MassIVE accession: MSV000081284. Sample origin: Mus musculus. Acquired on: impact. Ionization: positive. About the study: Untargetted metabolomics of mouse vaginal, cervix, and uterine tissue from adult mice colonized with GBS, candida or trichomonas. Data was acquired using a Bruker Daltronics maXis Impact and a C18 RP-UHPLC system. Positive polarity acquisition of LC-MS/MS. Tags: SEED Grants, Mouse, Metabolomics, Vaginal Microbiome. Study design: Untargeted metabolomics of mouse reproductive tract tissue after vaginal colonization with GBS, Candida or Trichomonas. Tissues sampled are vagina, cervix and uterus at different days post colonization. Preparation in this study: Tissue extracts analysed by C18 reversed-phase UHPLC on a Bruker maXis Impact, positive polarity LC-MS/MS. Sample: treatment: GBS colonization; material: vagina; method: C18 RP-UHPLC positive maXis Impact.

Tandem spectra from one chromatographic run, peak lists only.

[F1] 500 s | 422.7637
dominant (> 33 %): 367.1953 343.1963 163.0166 361.2052 331.2166
intermediate (8–33 %): 371.2261 125.0010 86.0979 344.1946 240.9213 368.2006 337.1996 313.2014 184.0746

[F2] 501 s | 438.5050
dominant (> 33 %): 438.5044
intermediate (8–33 %): 367.1974
minor (≤ 8 %): 371.2297 125.0003 184.0741 163.0175 368.2033 361.2130 319.2010

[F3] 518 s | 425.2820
dominant (> 33 %): 367.1942 343.1969 163.0168
intermediate (8–33 %): 361.2062 368.1993 125.0008 184.0746 344.2003 331.2149 86.0957 389.2367 198.9700 362.2074 240.9177

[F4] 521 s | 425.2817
dominant (> 33 %): 367.1956 343.1979
intermediate (8–33 %): 368.1986 163.0173 361.2063 86.0973 125.0001 331.2166 385.1984 184.0740 240.9188 181.0271 371.2271 419.2556

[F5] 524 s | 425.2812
dominant (> 33 %): 367.1957 343.1950
intermediate (8–33 %): 361.2087 368.1926 163.0175 344.1978 86.0979 125.0016 184.0737 240.9164 385.2074 419.2544 371.2271 198.9691

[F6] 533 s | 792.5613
dominant (> 33 %): 184.0744
intermediate (8–33 %): 651.5369 146.9825 605.5490 652.5396 185.0774 782.5695
minor (≤ 8 %): 790.5757 731.5002 723.4954 599.5081 745.4758 606.5493 621.4864

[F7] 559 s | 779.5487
dominant (> 33 %): 184.0745 146.9827
intermediate (8–33 %): 723.4948 599.5019 577.5204
minor (≤ 8 %): 724.4986 86.0969 600.5067 597.4860 721.4788 185.0775 578.5239 575.5044 164.9925

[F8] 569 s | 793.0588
dominant (> 33 %): 184.0742 146.9823
intermediate (8–33 %): 780.5493 782.5698 790.5450 783.5730 721.4796 86.0969 653.5511 597.4860 747.4963 621.4851 185.0784 723.5009

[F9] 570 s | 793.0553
dominant (> 33 %): 184.0740 146.9828
intermediate (8–33 %): 782.5685 780.5563 790.5441 164.0095 649.5197 747.4915 721.4794 749.5104 651.5349 621.4868 781.5616 783.5718

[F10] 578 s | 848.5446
dominant (> 33 %): 780.5508 782.5703 781.5553 146.9827 721.4804
intermediate (8–33 %): 723.4940 597.4896 722.4797 783.5638 599.5029 598.4922
minor (≤ 8 %): 724.4918 86.0958 576.5084

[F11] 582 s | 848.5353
dominant (> 33 %): 780.5515 781.5609 782.5659 146.9825
intermediate (8–33 %): 721.4767 597.4865 783.5699 723.4937 599.5042 722.4810 724.4949 86.0972
minor (≤ 8 %): 784.5707 575.5126

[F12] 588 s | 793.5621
dominant (> 33 %): 184.0747 146.9819 780.5516 782.5660 747.4965
intermediate (8–33 %): 721.4780 781.5557 597.4875 164.0085 625.5173 790.5394 623.5024 649.5146 723.4893
